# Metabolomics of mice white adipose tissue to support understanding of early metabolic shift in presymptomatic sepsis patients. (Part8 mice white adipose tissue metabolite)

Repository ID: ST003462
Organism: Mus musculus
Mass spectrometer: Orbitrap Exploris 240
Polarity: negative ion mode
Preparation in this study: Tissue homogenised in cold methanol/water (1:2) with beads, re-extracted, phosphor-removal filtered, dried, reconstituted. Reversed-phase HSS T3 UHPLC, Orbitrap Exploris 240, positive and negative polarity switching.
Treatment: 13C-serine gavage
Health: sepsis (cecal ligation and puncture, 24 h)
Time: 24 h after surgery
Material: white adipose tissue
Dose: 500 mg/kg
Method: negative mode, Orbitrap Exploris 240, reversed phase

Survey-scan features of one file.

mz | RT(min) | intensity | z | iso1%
533.808 | 11.07 | 4.1e4 | - | -
594.838 | 11.07 | 3.2e4 | - | -
402.851 | 11.07 | 2.8e4 | - | -
159.887 | 11.08 | 3.2e4 | - | -
266.897 | 11.09 | 3.9e4 | - | -
257.920 | 11.09 | 3.9e4 | - | -
276.896 | 11.09 | 3.7e4 | - | -
678.796 | 11.09 | 2.9e4 | - | -
165.894 | 11.10 | 4.7e4 | - | -
390.873 | 11.10 | 4.5e4 | - | -
248.922 | 11.10 | 4.0e4 | - | -
497.813 | 11.10 | 3.9e4 | - | -
259.872 | 11.10 | 3.9e4 | - | -
284.878 | 11.10 | 3.8e4 | - | -
201.867 | 11.10 | 3.7e4 | - | -
222.841 | 11.10 | 3.6e4 | - | -
218.869 | 11.10 | 3.5e4 | - | -
246.908 | 11.11 | 4.9e4 | - | -
451.808 | 11.11 | 4.1e4 | - | -
372.901 | 11.11 | 3.8e4 | - | -
468.816 | 11.11 | 3.6e4 | - | -
380.922 | 11.12 | 5.0e4 | - | -
463.890 | 11.12 | 4.6e4 | - | -
271.874 | 11.12 | 4.4e4 | - | -
330.899 | 11.12 | 3.4e4 | - | -
219.950 | 11.14 | 1.2e5 | - | -
306.924 | 11.14 | 3.6e4 | - | -
550.800 | 11.14 | 3.4e4 | - | -
404.954 | 11.15 | 3.5e4 | - | -
756.741 | 11.15 | 3.2e4 | - | -
203.074 | 11.16 | 3.2e4 | - | -
306.908 | 11.16 | 3.1e4 | - | -
154.974 | 11.16 | 2.9e4 | - | -
123.911 | 11.16 | 2.9e4 | - | -
159.008 | 11.16 | 2.9e4 | - | -
209.919 | 11.17 | 4.0e4 | - | -
340.203 | 11.17 | 3.8e4 | - | -
417.849 | 11.17 | 3.4e4 | - | -
365.884 | 11.17 | 3.3e4 | - | -
220.945 | 11.17 | 2.9e4 | - | -
348.839 | 11.17 | 2.8e4 | - | -
102.934 | 11.18 | 6.8e4 | - | -
325.907 | 11.18 | 4.0e4 | - | -
617.768 | 11.18 | 3.5e4 | - | -
556.720 | 11.18 | 3.4e4 | - | -
204.974 | 11.18 | 3.2e4 | - | -
134.988 | 11.18 | 3.1e4 | - | -
472.812 | 11.18 | 2.8e4 | - | -
202.929 | 11.18 | 2.8e4 | - | -
219.951 | 11.19 | 9.8e4 | - | -
319.890 | 11.19 | 3.9e4 | - | -
206.855 | 11.19 | 3.9e4 | - | -
256.921 | 11.19 | 3.0e4 | - | -
236.920 | 11.19 | 3.0e4 | - | -
344.864 | 11.20 | 3.6e4 | - | -
576.863 | 11.21 | 4.6e4 | - | -
489.825 | 11.21 | 4.4e4 | - | -
624.754 | 11.21 | 4.3e4 | - | -
102.934 | 11.22 | 8.0e4 | - | -
158.893 | 11.22 | 4.2e4 | - | -
251.915 | 11.22 | 3.5e4 | - | -
582.881 | 11.22 | 3.0e4 | - | -
538.826 | 11.22 | 3.0e4 | - | -
186.934 | 11.23 | 3.5e4 | - | -
221.843 | 11.23 | 3.1e4 | - | -
101.981 | 11.24 | 4.2e4 | - | -
324.908 | 11.24 | 3.2e4 | - | -
219.950 | 11.25 | 9.3e4 | - | -
147.939 | 11.25 | 3.4e4 | - | -
455.787 | 11.25 | 3.0e4 | - | -
200.859 | 11.27 | 1.0e5 | - | -
142.929 | 11.27 | 4.0e4 | - | -
131.944 | 11.27 | 4.0e4 | - | -
464.164 | 11.27 | 3.8e4 | - | -
201.867 | 11.27 | 3.7e4 | - | -
157.863 | 11.27 | 3.6e4 | - | -
86.947 | 11.27 | 3.6e4 | - | -
134.895 | 11.28 | 1.2e5 | - | -
145.924 | 11.28 | 9.1e4 | - | -
158.939 | 11.28 | 4.6e4 | - | -
174.926 | 11.28 | 4.4e4 | - | -
426.829 | 11.28 | 3.6e4 | - | -
251.938 | 11.28 | 3.6e4 | - | -
284.878 | 11.28 | 3.5e4 | - | -
666.842 | 11.28 | 2.9e4 | - | -
522.777 | 11.29 | 3.1e4 | - | -
147.942 | 11.29 | 3.0e4 | - | -
602.765 | 11.29 | 3.0e4 | - | -
171.947 | 11.29 | 2.9e4 | - | -
544.818 | 11.30 | 3.9e4 | - | -
218.952 | 11.31 | 3.8e4 | - | -
146.884 | 11.31 | 3.6e4 | - | -
669.750 | 11.31 | 3.6e4 | - | -
173.876 | 11.31 | 3.2e4 | - | -
212.921 | 11.32 | 5.3e4 | - | -
256.921 | 11.32 | 3.6e4 | - | -
535.807 | 11.32 | 3.6e4 | - | -
318.798 | 11.32 | 3.5e4 | - | -
778.711 | 11.32 | 3.1e4 | - | -
181.907 | 11.32 | 2.9e4 | - | -
756.741 | 11.32 | 2.9e4 | - | -
538.801 | 11.33 | 2.9e4 | - | -
219.951 | 11.34 | 1.1e5 | - | -
266.896 | 11.34 | 3.9e4 | - | -
582.881 | 11.34 | 3.4e4 | - | -
318.891 | 11.34 | 3.0e4 | - | -
488.808 | 11.34 | 2.9e4 | - | -
186.888 | 11.35 | 5.3e4 | - | -
117.000 | 11.35 | 3.8e4 | - | -
517.779 | 11.35 | 3.6e4 | - | -
208.977 | 11.35 | 3.2e4 | - | -
191.932 | 11.37 | 6.7e4 | - | -
519.778 | 11.37 | 3.1e4 | - | -
481.792 | 11.37 | 2.9e4 | - | -
306.908 | 11.37 | 2.8e4 | - | -
102.934 | 11.38 | 8.2e4 | - | -
260.917 | 11.38 | 5.7e4 | - | -
679.705 | 11.38 | 3.6e4 | - | -
450.842 | 11.38 | 3.5e4 | - | -
433.871 | 11.38 | 3.4e4 | - | -
271.874 | 11.38 | 3.3e4 | - | -
398.887 | 11.38 | 2.9e4 | - | -
189.940 | 11.39 | 3.5e4 | - | -
154.974 | 11.39 | 3.5e4 | - | -
790.695 | 11.39 | 3.0e4 | - | -
320.834 | 11.39 | 2.9e4 | - | -
123.911 | 11.40 | 3.5e4 | - | -
262.858 | 11.40 | 3.3e4 | - | -
131.944 | 11.40 | 3.3e4 | - | -
327.831 | 11.41 | 4.5e4 | - | -
297.925 | 11.41 | 4.4e4 | - | -
124.891 | 11.41 | 3.2e4 | - | -
193.997 | 11.41 | 3.0e4 | - | -
541.824 | 11.42 | 3.7e4 | - | -
241.914 | 11.43 | 5.7e4 | - | -
165.894 | 11.43 | 3.7e4 | - | -
181.908 | 11.43 | 3.5e4 | - | -
357.922 | 11.43 | 3.4e4 | - | -
121.923 | 11.44 | 5.2e4 | - | -
201.866 | 11.44 | 4.3e4 | - | -
216.870 | 11.44 | 4.2e4 | - | -
228.897 | 11.44 | 3.7e4 | - | -
285.853 | 11.44 | 3.6e4 | - | -
171.947 | 11.44 | 3.0e4 | - | -
289.895 | 11.45 | 4.8e4 | - | -
346.864 | 11.45 | 4.3e4 | - | -
517.779 | 11.45 | 3.8e4 | - | -
284.878 | 11.45 | 3.1e4 | - | -
141.936 | 11.46 | 3.5e4 | - | -
276.896 | 11.46 | 3.5e4 | - | -
507.876 | 11.46 | 3.1e4 | - | -
579.813 | 11.48 | 3.6e4 | - | -
450.842 | 11.48 | 3.4e4 | - | -
367.877 | 11.48 | 3.2e4 | - | -
223.901 | 11.49 | 1.2e5 | - | -
119.033 | 11.49 | 4.4e4 | - | -
206.855 | 11.49 | 3.7e4 | - | -
102.934 | 11.50 | 7.9e4 | - | -
672.780 | 11.51 | 4.3e4 | - | -
403.849 | 11.51 | 3.5e4 | - | -
348.839 | 11.52 | 3.2e4 | - | -
402.851 | 11.53 | 3.4e4 | - | -
748.724 | 11.53 | 3.3e4 | - | -
117.000 | 11.53 | 3.2e4 | - | -
271.874 | 11.54 | 4.0e4 | - | -
214.880 | 11.54 | 3.2e4 | - | -
123.911 | 11.54 | 2.9e4 | - | -
263.866 | 11.55 | 4.7e4 | - | -
260.981 | 11.55 | 3.1e4 | - | -
131.944 | 11.55 | 2.9e4 | - | -
271.228 | 11.56 | 4.4e4 | - | -
308.864 | 11.56 | 4.2e4 | - | -
407.879 | 11.56 | 3.7e4 | - | -
357.922 | 11.56 | 3.5e4 | - | -
860.678 | 11.56 | 3.4e4 | - | -
435.865 | 11.56 | 2.9e4 | - | -
398.887 | 11.56 | 2.8e4 | - | -
102.933 | 11.57 | 9.2e4 | - | -
738.767 | 11.57 | 5.3e4 | - | -
624.754 | 11.57 | 4.8e4 | - | -
464.803 | 11.57 | 4.6e4 | - | -
538.801 | 11.57 | 4.4e4 | - | -
414.851 | 11.57 | 3.9e4 | - | -
778.710 | 11.57 | 3.2e4 | - | -
343.894 | 11.57 | 3.1e4 | - | -
147.935 | 11.57 | 3.0e4 | - | -
155.897 | 11.58 | 4.9e4 | - | -
231.871 | 11.58 | 3.5e4 | - | -
221.842 | 11.58 | 3.4e4 | - | -
539.825 | 11.58 | 3.2e4 | - | -
306.908 | 11.58 | 3.0e4 | - | -
466.796 | 11.58 | 2.9e4 | - | -
538.827 | 11.60 | 3.1e4 | - | -
178.904 | 11.60 | 3.0e4 | - | -
320.834 | 11.60 | 2.9e4 | - | -
104.929 | 11.61 | 4.4e4 | - | -
624.707 | 11.61 | 4.0e4 | - | -
141.868 | 11.61 | 3.3e4 | - | -
166.994 | 11.62 | 3.7e4 | - | -
147.939 | 11.62 | 3.5e4 | - | -
